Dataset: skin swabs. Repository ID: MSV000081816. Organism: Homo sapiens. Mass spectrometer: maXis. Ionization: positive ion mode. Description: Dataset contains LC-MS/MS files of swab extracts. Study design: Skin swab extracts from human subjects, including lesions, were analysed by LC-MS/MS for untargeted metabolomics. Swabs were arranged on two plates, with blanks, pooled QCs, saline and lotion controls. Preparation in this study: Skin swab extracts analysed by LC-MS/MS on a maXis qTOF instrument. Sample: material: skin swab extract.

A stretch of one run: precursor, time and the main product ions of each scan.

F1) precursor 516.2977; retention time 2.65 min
tall (> 50 %) | 499.274 500.278 516.304
medium (10–50 %) | 136.074 174.115 175.122 195.122 218.133 305.151 464.187 501.277 514.554
short (≤ 10 %) | 99.045 160.099 201.048 201.123 204.128 217.101 225.106 234.134 244.118 264.970 308.127 308.205 317.982 322.190 350.202 352.239 395.256 404.169 438.267 472.301 482.318 499.082 502.301 514.238

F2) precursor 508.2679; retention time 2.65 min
tall (> 50 %) | 508.269
medium (10–50 %) | 410.699
short (≤ 10 %) | 249.144 255.095 264.069 286.148 292.132 324.107 342.839 343.257 460.115 471.242 474.310 488.298 490.070 506.257 506.281

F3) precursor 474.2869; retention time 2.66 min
tall (> 50 %) | 133.085 456.269 457.297 459.276 474.288
medium (10–50 %) | 116.089 137.056 177.109 223.156 232.150 240.126 247.131 248.880 261.138 266.163 273.048 279.148 283.161 306.992 318.922 327.204 350.210 363.264 371.224 408.270 415.249 416.264 417.141 438.177 441.280 452.153 455.244 456.233 456.327 460.275 471.276

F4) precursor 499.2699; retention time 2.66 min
tall (> 50 %) | 499.274
medium (10–50 %) | 99.041 125.059 129.102 133.090 174.113 177.109 218.139 228.940 231.121 240.092 258.139 262.158 306.213 307.186 314.064 325.700 332.173 341.211 350.218 394.239 407.016 438.263 456.278 456.757 459.298 488.729
short (≤ 10 %) | 203.069 262.124 380.882 395.253 430.871 457.287 481.320 482.257 485.261

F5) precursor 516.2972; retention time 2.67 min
tall (> 50 %) | 499.271 500.301
medium (10–50 %) | 133.083 155.066 174.109 218.136 262.166 306.191 350.222 394.243 438.264 501.303 516.299
short (≤ 10 %) | 133.062 175.103 187.096 199.093 204.056 218.100 219.135 241.152 261.124 283.173 287.142 306.155 307.187 334.184 351.217 383.961 439.285 448.258 454.159 482.294 486.325 498.101 500.567

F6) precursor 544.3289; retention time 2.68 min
tall (> 50 %) | 500.306 530.316 544.332
medium (10–50 %) | 174.111 204.123 218.141 262.160 350.217 394.248 395.248 499.268 509.996
short (≤ 10 %) | 99.045 116.030 129.053 136.069 160.100 174.135 195.127 264.169 271.084 277.088 340.022 351.224 380.228 395.201 424.257 440.174 440.305 458.301 497.223 498.238 501.300 503.329 512.109 512.308

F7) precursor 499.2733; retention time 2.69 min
tall (> 50 %) | 218.139 262.161 306.186
medium (10–50 %) | 99.035 141.068 158.070 174.112 175.113 177.142 186.119 196.124 204.122 219.143 263.159 305.164 306.221 307.194 350.225 351.221 394.240 395.251 459.297 482.284 496.205 497.236 499.278
short (≤ 10 %) | 147.098 186.057 199.104 214.118 228.129 239.149 243.094 249.922 297.204 497.271

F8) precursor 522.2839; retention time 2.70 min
tall (> 50 %) | 522.292
short (≤ 10 %) | 115.055 116.994 152.068 199.972 201.110 211.058 217.101 219.104 220.120 228.098 240.136 261.133 276.166 292.134 306.340 307.115 307.185 313.207 321.943 330.947 341.924 349.186 351.205 355.042 400.034 453.261 462.880 480.270 487.982 495.256 503.351 517.931 519.329 520.307 520.757

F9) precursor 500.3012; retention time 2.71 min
tall (> 50 %) | 262.160 306.186 350.214
medium (10–50 %) | 87.040 134.079 195.123 202.070 218.133 253.130 260.977 263.059 265.167 282.005 306.156 307.191 351.220 362.062 367.153 394.241 395.238 431.681 455.217 458.307 459.287 486.288 497.229 498.241 500.304
short (≤ 10 %) | 212.058 226.121 251.878 263.170 327.198 351.200 418.170 483.818

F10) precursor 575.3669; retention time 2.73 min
tall (> 50 %) | 530.310
medium (10–50 %) | 204.119 248.150 278.154 292.171 336.196 380.235 381.232 424.249 531.316 560.334
short (≤ 10 %) | 160.057 171.032 176.122 190.103 249.151 262.125 293.181 372.019 377.184 417.069 436.192 454.267 459.283 478.989 502.325 503.346 506.538 511.195 513.299 516.150 530.369 531.933 533.794 555.251 560.371

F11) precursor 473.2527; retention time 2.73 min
tall (> 50 %) | 103.040 133.084 459.279 473.254
medium (10–50 %) | 86.095 119.067 134.091 147.068 148.068 177.109 178.116 179.123 191.093 227.091 229.152 235.139 245.134 245.179 279.131 327.165 343.206 353.206 372.303 406.272 413.244 455.251 460.285
short (≤ 10 %) | 133.056 208.170 221.142 283.175 297.147 349.189 365.175 396.006 429.216

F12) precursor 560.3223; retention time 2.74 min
tall (> 50 %) | 543.302 560.323
medium (10–50 %) | 133.084 177.112 544.306
short (≤ 10 %) | 87.040 89.058 99.043 111.045 112.041 125.057 129.099 131.068 131.107 173.077 175.113 220.119 247.132 259.121 261.120 262.132 265.187 278.155 298.969 306.164 339.105 340.157 349.185 350.186 374.805 452.031 482.297 508.311 545.300 545.359 558.390

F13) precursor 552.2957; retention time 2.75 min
tall (> 50 %) | 552.298
medium (10–50 %) | 106.072 281.137 281.199 287.141 309.079 507.238 526.077 526.999
short (≤ 10 %) | 229.036 234.874 376.996 381.916 429.167 453.945 508.755 525.143 525.776 526.030

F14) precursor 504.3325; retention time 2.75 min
tall (> 50 %) | 504.339
medium (10–50 %) | 115.085 163.096 188.066 191.103 211.060 221.133 228.010 235.119 262.131 265.147 270.075 273.068 301.102 309.193 313.370 316.222 348.171 371.221 378.114 382.235 398.212 412.940 426.268 445.032 455.123 457.284 459.285 470.230 486.282 487.219 487.247
short (≤ 10 %) | 133.081 275.177 489.402

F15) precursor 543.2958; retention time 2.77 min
tall (> 50 %) | 262.161 306.194 350.218 543.299
medium (10–50 %) | 131.068 133.083 137.059 153.056 155.071 174.106 218.139 220.162 305.157 307.191 329.978 337.103 350.280 351.218 352.222 394.239 394.274 395.007 395.242 438.263 439.292 482.296 526.320 541.256
short (≤ 10 %) | 243.125 244.115 247.931 260.156 310.199 481.268 497.939 527.269

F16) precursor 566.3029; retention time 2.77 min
tall (> 50 %) | 566.311
short (≤ 10 %) | 134.044 172.983 207.143 213.048 215.088 217.111 261.127 286.151 302.120 305.154 306.185 349.189 387.226 396.245 417.213 484.263 487.111 503.313 517.062 528.058 528.339 530.748 546.126 546.330 546.374 547.291 547.334 551.255 555.499 563.360 564.319

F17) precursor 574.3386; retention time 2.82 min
tall (> 50 %) | 336.199 380.222 574.345
medium (10–50 %) | 83.052 198.864 201.119 205.125 227.085 232.121 234.161 237.112 246.131 248.141 248.162 249.156 260.085 264.185 292.169 293.173 331.229 337.201 350.103 364.205 394.232 424.225 426.263 426.989 432.709 437.906 445.208 490.593 530.308 546.346 556.522 558.300 560.334

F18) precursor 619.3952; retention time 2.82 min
tall (> 50 %) | 574.344
medium (10–50 %) | 185.008 239.081 248.156 256.051 271.924 278.159 289.959 292.138 292.172 313.056 323.985 334.157 336.205 350.196 352.241 372.215 375.090 396.936 413.972 424.259 428.122 447.282 455.997 461.921 473.109 476.267 493.992 537.846 540.007 542.332 546.343 575.347 576.343 601.319 604.347

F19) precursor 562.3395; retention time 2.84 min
tall (> 50 %) | 543.296 547.336 548.328 562.337
medium (10–50 %) | 133.084 162.916 174.109 177.110 178.043 221.137 226.117 235.112 271.065 310.181 318.000 327.223 365.213 371.064 410.168 415.252 420.053 453.234 462.990 491.739 500.277 524.262 543.246 544.308 560.330 560.365
short (≤ 10 %) | 265.111 321.071 447.092 497.219 545.321

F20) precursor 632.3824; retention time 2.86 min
tall (> 50 %) | 618.365 632.385
medium (10–50 %) | 218.140 228.118 262.165 306.188 350.215 380.225 394.241 424.251 424.271 588.355 589.363
short (≤ 10 %) | 133.090 157.080 199.074 204.120 205.084 220.159 248.143 267.004 292.169 292.193 293.180 307.192 336.207 351.207 354.705 356.063 438.268 468.274 508.309 587.331 590.412 598.343 619.368

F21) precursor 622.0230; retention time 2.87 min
tall (> 50 %) | 622.032
medium (10–50 %) | 133.086 380.233 540.003 569.316 574.352 619.370 620.369
short (≤ 10 %) | 129.097 177.097 204.121 231.134 250.901 261.965 265.943 268.924 291.942 293.176 323.150 350.975 370.173 373.964 382.235 413.993 415.970 424.246 425.255 464.128 466.351 468.280 469.722 494.238 542.003 548.787 561.290 618.365

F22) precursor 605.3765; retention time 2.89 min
tall (> 50 %) | 394.242 587.328 588.360 589.370
medium (10–50 %) | 111.044 133.092 161.114 218.167 243.960 301.048 306.191 307.200 312.952 320.163 351.214 365.912 367.998 395.251 396.245 415.086 420.070 429.269 442.248 443.164 452.244 494.253 537.298 559.761 561.303

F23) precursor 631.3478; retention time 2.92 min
tall (> 50 %) | 631.355
medium (10–50 %) | 133.082 177.110 262.162 350.216
short (≤ 10 %) | 87.040 89.056 111.044 129.100 131.061 134.089 151.095 158.113 173.081 175.097 221.128 226.092 243.119 263.166 287.147 305.174 306.190 331.180 349.185 350.178 351.214 380.234 394.247 437.249 438.264 455.257 481.270 506.867 543.312 587.320 610.621

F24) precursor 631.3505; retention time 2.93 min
tall (> 50 %) | 631.353
medium (10–50 %) | 89.060 133.083 177.107 306.190 350.218 394.246 438.257
short (≤ 10 %) | 87.041 112.048 121.059 142.016 155.066 173.074 175.095 178.111 221.134 258.152 262.155 264.174 287.142 288.151 308.161 349.183 351.216 351.682 393.220 437.231 455.240 482.259 482.293 502.076 529.956 543.314 618.376 629.313

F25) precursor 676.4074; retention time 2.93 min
tall (> 50 %) | 676.411
medium (10–50 %) | 177.108 336.200 350.216 394.240 438.265 632.387 633.389 662.398
short (≤ 10 %) | 89.056 114.061 125.058 133.083 137.067 155.066 238.045 255.147 262.181 264.160 290.190 306.192 323.175 337.205 351.218 380.221 380.267 424.258 441.282 468.281 471.880 482.303 613.341 631.304 631.357 634.389 663.434

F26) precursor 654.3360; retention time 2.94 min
tall (> 50 %) | 169.083 237.124 305.156 349.185 634.379 652.392
medium (10–50 %) | 129.062 261.125 263.167 283.951 295.190 298.143 303.150 335.897 337.181 350.209 351.223 394.239 437.232 448.037 469.036 478.194 483.141 484.302 510.286 533.163 552.644 566.317 567.327 594.358 595.537 613.341 614.101 615.058 615.389 652.338

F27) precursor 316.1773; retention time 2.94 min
tall (> 50 %) | 89.059 177.118 307.174
medium (10–50 %) | 90.064 133.085 133.101 145.093 156.113 166.089 173.076 178.111 183.072 189.039 210.115 217.113 218.141 223.123 233.066 250.111 262.158 272.213 277.094 285.159 287.134 293.148 297.048 305.165 316.180

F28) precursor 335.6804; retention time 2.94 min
tall (> 50 %) | 87.042 99.044 122.064 160.055 173.072 280.066 319.169
medium (10–50 %) | 88.046 131.000 133.087 134.086 177.096 179.068 182.063 216.038 226.102 236.998 247.129 253.849 261.129 262.127 262.166 276.930 283.702 310.899 317.053 317.190 321.123 328.158

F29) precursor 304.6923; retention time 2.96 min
tall (> 50 %) | 89.059 133.085
medium (10–50 %) | 102.066 113.066 151.095 155.095 158.090 175.091 177.113 221.133 223.138 267.148 268.161 274.159 276.179 297.297

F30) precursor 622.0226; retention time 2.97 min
tall (> 50 %) | 622.030
medium (10–50 %) | 103.037 540.022
short (≤ 10 %) | 175.081 177.107 228.909 230.932 247.994 254.972 273.144 279.123 289.945 304.036 307.961 310.186 331.214 338.218 343.040 367.247 367.965 389.015 411.968 412.193 415.994 436.254 462.871 477.992 490.250 496.504 525.253 536.763 546.344 605.320 605.358 619.679 620.334

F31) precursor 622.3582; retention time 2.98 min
tall (> 50 %) | 622.361
medium (10–50 %) | 133.081 475.997 605.340
short (≤ 10 %) | 101.070 103.036 147.065 177.103 203.091 208.142 229.126 229.923 245.932 265.158 270.910 272.945 289.161 331.995 341.162 350.973 351.028 352.938 393.964 412.226 415.973 463.223 477.986 539.996 541.014 563.310 573.638 577.360 607.345 618.984 619.975 620.375

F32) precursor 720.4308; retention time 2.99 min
tall (> 50 %) | 720.438
short (≤ 10 %) | 133.085 155.067 155.107 173.080 217.123 218.132 221.119 246.135 262.164 263.157 287.134 288.161 292.223 303.158 306.188 329.148 349.182 350.230 371.215 380.220 394.235 395.233 403.258 438.267 464.176 483.258 499.269 526.321 571.344 589.242 639.218 660.375 675.389 676.389 677.402

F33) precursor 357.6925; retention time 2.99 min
tall (> 50 %) | 89.059 133.084 349.183
medium (10–50 %) | 101.059 111.040 129.048 151.096 156.109 175.099 177.110 198.109 208.099 234.007 242.137 252.127 252.153 259.113 274.129 287.146 296.147 306.195 331.171 338.188 338.710 339.192 339.693 347.162 350.214 350.246

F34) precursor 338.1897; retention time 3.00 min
tall (> 50 %) | 89.056 133.083 177.111
medium (10–50 %) | 90.060 111.043 122.065 129.049 144.077 151.095 157.082 183.070 191.089 201.109 217.106 218.135 219.122 221.141 226.131 232.133 233.068 243.120 249.119 261.131 262.163 276.150 282.124 283.193 306.184 306.217 315.162 321.114 327.193 329.191 329.693

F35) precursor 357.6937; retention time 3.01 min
tall (> 50 %) | 349.184
medium (10–50 %) | 87.044 89.063 157.102 186.090 203.103 204.079 218.138 229.122 239.073 245.156 261.130 287.150 288.183 295.152 310.212 317.174 335.151 339.191 339.698 349.683 356.176 357.696
short (≤ 10 %) | 177.110 275.152

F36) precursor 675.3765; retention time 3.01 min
tall (> 50 %) | 675.378
medium (10–50 %) | 133.085 177.114 263.158 306.191 673.334
short (≤ 10 %) | 89.073 131.070 169.079 174.087 176.122 255.007 257.083 261.131 262.165 269.279 306.152 308.183 316.907 350.200 350.232 363.206 371.222 394.240 395.256 421.172 434.673 437.256 438.265 465.269 482.290 543.257 543.318 569.308 599.163 625.575

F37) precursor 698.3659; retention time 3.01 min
tall (> 50 %) | 698.370
short (≤ 10 %) | 113.083 164.916 251.148 261.129 293.182 305.160 309.004 349.184 352.165 359.215 361.221 367.133 372.195 377.236 389.109 394.238 408.972 437.233 444.723 458.992 465.284 471.966 491.788 503.937 509.273 516.237 528.330 602.245 632.198 637.948 667.384 677.386 689.872 695.595 696.422

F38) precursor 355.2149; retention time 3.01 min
tall (> 50 %) | 89.057 133.084 160.094
medium (10–50 %) | 114.092 123.114 130.086 132.109 133.046 142.085 153.078 155.071 190.945 199.091 216.119 238.073 242.159 243.056 250.150 260.110 274.163 280.157 292.165 292.191 293.179 294.907 296.145 318.194 319.083 319.155 320.121 336.195 338.198 338.690 346.708 349.178

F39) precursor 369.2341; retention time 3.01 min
tall (> 50 %) | 337.164
medium (10–50 %) | 87.042 103.078 105.092 133.084 134.088 167.087 189.041 195.100 198.079 206.079 221.231 225.066 235.151 278.156 292.175 293.177 307.180 315.159 336.196 338.176 340.655 349.111 350.136 350.223 352.233 353.709 353.749 354.212 354.232
short (≤ 10 %) | 248.143 267.175 306.200 309.180 323.138 362.232

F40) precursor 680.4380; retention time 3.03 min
tall (> 50 %) | 680.442
medium (10–50 %) | 133.084
short (≤ 10 %) | 87.040 89.057 149.120 170.072 173.126 177.109 197.077 197.123 221.106 221.142 241.127 256.113 265.149 287.147 309.195 312.089 327.177 351.221 355.175 371.232 372.230 388.130 412.726 457.219 471.259 484.231 511.129 550.146 635.296 635.383 636.389 643.208 671.398 678.004
